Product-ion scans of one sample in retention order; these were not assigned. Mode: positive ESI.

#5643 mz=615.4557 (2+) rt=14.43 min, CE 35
BIG PEAKS, >25%: [89.0595 133.0857 177.1120]
MID-SIZE PEAKS, 5-25%: [87.0439 123.0414 123.0802 149.6016 149.6116 149.6217 181.0834]

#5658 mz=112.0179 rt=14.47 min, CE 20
BIG PEAKS, >25%: [42.0337 43.0177 43.0541 71.0489 85.9740 89.0016 94.0727 95.0489 100.0109]

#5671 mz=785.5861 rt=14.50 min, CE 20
BIG PEAKS, >25%: [184.0731]
MID-SIZE PEAKS, 5-25%: [185.0765 785.5846]

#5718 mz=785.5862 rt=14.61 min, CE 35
BIG PEAKS, >25%: [184.0731]
MID-SIZE PEAKS, 5-25%: [86.0962 185.0765]

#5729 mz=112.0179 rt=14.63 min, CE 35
BIG PEAKS, >25%: [41.0385 43.0177 45.9045 50.0254 55.0541 57.0449 58.8970 63.8914 103.0517]

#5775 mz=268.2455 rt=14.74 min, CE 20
BIG PEAKS, >25%: [194.0090]
MID-SIZE PEAKS, 5-25%: [59.0309 73.0466 75.0258 91.0571 93.0364 97.1009 105.0728 245.2294]
SMALL PEAKS, <5%: [119.0885]

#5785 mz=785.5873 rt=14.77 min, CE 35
BIG PEAKS, >25%: [184.0732]
MID-SIZE PEAKS, 5-25%: [86.0962 185.0765]

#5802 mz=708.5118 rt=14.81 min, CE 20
BIG PEAKS, >25%: [607.3900 663.4526]
MID-SIZE PEAKS, 5-25%: [551.3276 664.4555 708.5104]

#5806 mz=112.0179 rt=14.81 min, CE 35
BIG PEAKS, >25%: [41.0385 42.0338 43.0177 72.9012]

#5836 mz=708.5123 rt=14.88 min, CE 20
BIG PEAKS, >25%: [607.3901 663.4525]
MID-SIZE PEAKS, 5-25%: [551.3280 608.3931 664.4557 708.5103]

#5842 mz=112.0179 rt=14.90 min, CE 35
BIG PEAKS, >25%: [40.9929 41.0385 42.0337 43.0177 44.0211 94.0732 104.8679]

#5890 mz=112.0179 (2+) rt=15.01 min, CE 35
BIG PEAKS, >25%: [42.0337 43.0177 88.5030 116.9616 149.5944 149.6041 149.6146 149.6246]
MID-SIZE PEAKS, 5-25%: [56.0575 149.5772]

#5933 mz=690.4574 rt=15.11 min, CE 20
BIG PEAKS, >25%: [395.2421 543.2944 561.3049 599.3572]
MID-SIZE PEAKS, 5-25%: [221.1169 267.1222 323.1846 367.1379 617.3677 655.4203]

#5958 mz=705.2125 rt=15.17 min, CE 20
BIG PEAKS, >25%: [184.0733 357.0681 372.1022 373.0996 374.0997 432.0881]
MID-SIZE PEAKS, 5-25%: [355.0702 356.0707 371.1013 431.0871]

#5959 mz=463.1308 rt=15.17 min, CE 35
BIG PEAKS, >25%: [223.0635 225.0428 281.0507 299.0615]
MID-SIZE PEAKS, 5-25%: [73.0467 91.0573 149.0447 167.0552 227.0221 285.0094]

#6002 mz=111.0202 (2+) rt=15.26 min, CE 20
BIG PEAKS, >25%: [43.0177 55.0541 88.5029 93.0696]
MID-SIZE PEAKS, 5-25%: [42.0337 69.0697 83.0489 83.0852 113.9633 149.6049]

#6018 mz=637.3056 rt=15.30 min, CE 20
BIG PEAKS, >25%: [582.2453]
MID-SIZE PEAKS, 5-25%: [526.1826 581.2415 637.3043]
SMALL PEAKS, <5%: [525.1785]

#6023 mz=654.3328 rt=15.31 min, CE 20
BIG PEAKS, >25%: [637.3043]
MID-SIZE PEAKS, 5-25%: [581.2418 638.3076]

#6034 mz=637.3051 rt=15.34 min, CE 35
BIG PEAKS, >25%: [337.0238 338.0267 339.0279 393.0855 394.0893 395.0919 526.1827 527.1849 582.2455 583.2471]

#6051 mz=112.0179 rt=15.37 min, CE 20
BIG PEAKS, >25%: [41.0384 42.0337 43.0177 44.0210 56.0575 71.0489 84.0806 89.0018 94.0731 100.0108]

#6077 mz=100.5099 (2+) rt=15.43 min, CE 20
BIG PEAKS, >25%: [43.0177 59.0602 60.0442]

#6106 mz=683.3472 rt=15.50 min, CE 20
BIG PEAKS, >25%: [683.3461]
MID-SIZE PEAKS, 5-25%: [369.1819 627.2836]
SMALL PEAKS, <5%: [75.9265 75.9293 429.0887 571.2216 599.2528 628.2870 655.3152]

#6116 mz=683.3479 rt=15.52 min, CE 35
BIG PEAKS, >25%: [83.0490 181.0259 313.1197 314.1233 369.1820 370.1853 544.1929]
MID-SIZE PEAKS, 5-25%: [283.1091 284.1125 572.2238]

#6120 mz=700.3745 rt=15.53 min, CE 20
BIG PEAKS, >25%: [684.3494]
MID-SIZE PEAKS, 5-25%: [371.1005 683.3478 685.3525]

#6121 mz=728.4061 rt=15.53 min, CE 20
BIG PEAKS, >25%: [684.3493]
MID-SIZE PEAKS, 5-25%: [184.0730 683.3464 685.3521]

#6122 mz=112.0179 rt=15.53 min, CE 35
BIG PEAKS, >25%: [41.0385 42.0337 43.0177 45.9496 55.0541 59.9361 70.0649 85.0132 90.9334]

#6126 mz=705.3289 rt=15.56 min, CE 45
BIG PEAKS, >25%: [184.0732 409.1754 705.3298]
MID-SIZE PEAKS, 5-25%: [73.0466 86.0962 124.9996 185.0765 471.1295 621.2363 677.2985]

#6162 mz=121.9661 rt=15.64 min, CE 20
BIG PEAKS, >25%: [122.0961]

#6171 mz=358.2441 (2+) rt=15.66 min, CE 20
BIG PEAKS, >25%: [97.0644 149.5986 149.6114 149.6247 169.0855 178.2866 323.1489 323.1856 341.1594 341.1960]

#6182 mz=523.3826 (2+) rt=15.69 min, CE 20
BIG PEAKS, >25%: [239.2367 313.2734 358.2437 359.2436 697.4684]
MID-SIZE PEAKS, 5-25%: [357.7451 358.7452 385.2028 477.2499 715.4788]

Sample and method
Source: Homo sapiens
MS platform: Thermo Orbitrap Fusion Lumos Tribrid
Sample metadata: treatment: untreated control; material: CAR-T cells; method: reversed-phase positive mode; health: leukemia, short-term responder to CD19 CAR T therapy; outcome: Short term responders
Title: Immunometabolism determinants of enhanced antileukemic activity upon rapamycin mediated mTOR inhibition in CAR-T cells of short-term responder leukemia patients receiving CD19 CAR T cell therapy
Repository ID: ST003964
